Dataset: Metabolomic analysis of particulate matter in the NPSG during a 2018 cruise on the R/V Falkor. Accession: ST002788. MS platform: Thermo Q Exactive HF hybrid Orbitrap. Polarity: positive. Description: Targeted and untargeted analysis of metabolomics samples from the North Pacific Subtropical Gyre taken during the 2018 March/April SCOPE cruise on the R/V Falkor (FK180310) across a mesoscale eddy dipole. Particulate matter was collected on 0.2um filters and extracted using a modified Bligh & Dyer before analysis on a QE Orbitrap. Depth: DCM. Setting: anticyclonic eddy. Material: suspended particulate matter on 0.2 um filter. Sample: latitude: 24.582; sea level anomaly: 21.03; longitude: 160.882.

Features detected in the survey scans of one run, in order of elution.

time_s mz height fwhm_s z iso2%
39 390.285 5.6e4 18 - -
39 281.174 5.2e4 5 - -
40 418.280 9.4e4 132 - -
40 494.296 9.0e4 331 - -
40 284.149 7.0e4 84 - -
40 335.226 6.9e4 86 - -
40 343.174 6.1e4 34 - -
40 184.105 6.0e4 5 - -
41 396.260 7.2e4 17 - -
41 139.086 5.6e4 14 - -
42 113.071 6.6e4 27 - -
43 140.143 6.0e4 31 - -
43 300.217 5.4e4 28 - -
43 151.148 5.0e4 12 - -
44 360.238 1.8e5 367 - -
44 353.237 1.2e5 132 - -
44 388.233 1.1e5 270 - -
44 480.317 7.3e4 9 - -
44 377.237 5.9e4 35 - -
44 406.207 5.4e4 11 - -
45 436.254 2.0e5 379 - -
45 313.996 8.6e4 92 - -
45 167.143 6.6e4 29 - -
45 278.211 5.5e4 7 - -
45 314.196 5.4e4 19 - -
45 260.222 5.3e4 9 - -
46 111.040 6.3e4 12 - -
46 243.159 6.1e4 38 - -
46 128.107 5.6e4 9 - -
46 198.113 5.4e4 7 - -
47 416.264 5.9e4 27 - -
47 362.181 5.9e4 29 - -
47 294.952 5.4e4 6 - -
47 446.275 8.9e4 89 - -
47 289.165 7.3e4 28 - -
47 432.295 7.2e4 28 - -
47 102.067 5.5e4 13 - -
48 482.296 6.3e4 17 - -
48 320.243 6.1e4 34 - -
50 271.190 6.9e4 42 - -
50 122.071 5.8e4 12 - -
51 60.064 6.2e4 39 - -
51 141.139 5.6e4 5 - -
55 410.275 1.7e5 118 - -
55 334.259 6.6e4 26 - -
55 222.149 6.0e4 8 - -
55 262.201 6.0e4 25 - -
55 259.118 5.6e4 22 - -
56 214.107 5.7e4 32 - -
56 278.211 5.6e4 7 - -
56 169.069 5.4e4 6 - -
57 420.223 6.4e4 62 - -
57 172.133 5.7e4 8 - -
59 294.952 6.1e4 27 - -
63 167.143 6.4e4 7 - -
63 184.105 5.2e4 8 - -
64 392.264 2.1e5 121 - -
64 336.238 1.8e5 117 - -
64 466.302 9.5e4 120 - -
64 112.084 7.5e4 80 - -
64 416.264 6.7e4 4 - -
64 139.086 6.7e4 30 - -
64 376.269 6.7e4 53 - -
64 329.196 6.6e4 7 - -
64 83.050 6.3e4 16 - -
64 105.045 5.7e4 7 - -
64 393.232 5.3e4 7 - -
65 337.205 1.2e5 123 - -
65 358.222 1.0e5 373 - -
65 234.077 7.8e4 106 - -
65 299.185 7.1e4 59 - -
65 421.263 6.0e4 33 - -
65 341.158 5.9e4 18 - -
65 362.181 5.7e4 23 - -
65 406.208 5.2e4 6 - -
69 398.994 1.1e5 121 - -
69 460.290 7.0e4 31 - -
69 480.317 5.9e4 16 - -
69 260.222 5.8e4 5 - -
69 147.092 5.5e4 6 - -
69 141.054 4.9e4 8 - -
69 128.107 6.2e4 13 - -
69 140.143 5.8e4 11 - -
69 184.097 5.3e4 10 - -
70 331.175 6.7e4 53 - -
70 373.094 4.6e4 6 - -
71 262.201 6.1e4 27 - -
72 318.155 6.8e4 63 - -
72 60.064 5.6e4 9 - -
72 164.107 5.6e4 11 - -
72 173.117 5.5e4 19 - -
72 338.181 5.4e4 5 - -
73 466.265 7.4e4 85 - -
73 248.186 6.5e4 33 - -
73 237.112 6.1e4 23 - -
74 62.982 6.2e4 26 - -
77 390.249 2.2e5 244 - -
77 136.112 1.5e5 337 - -
77 285.030 7.7e4 63 - -
77 297.132 5.5e4 17 - -
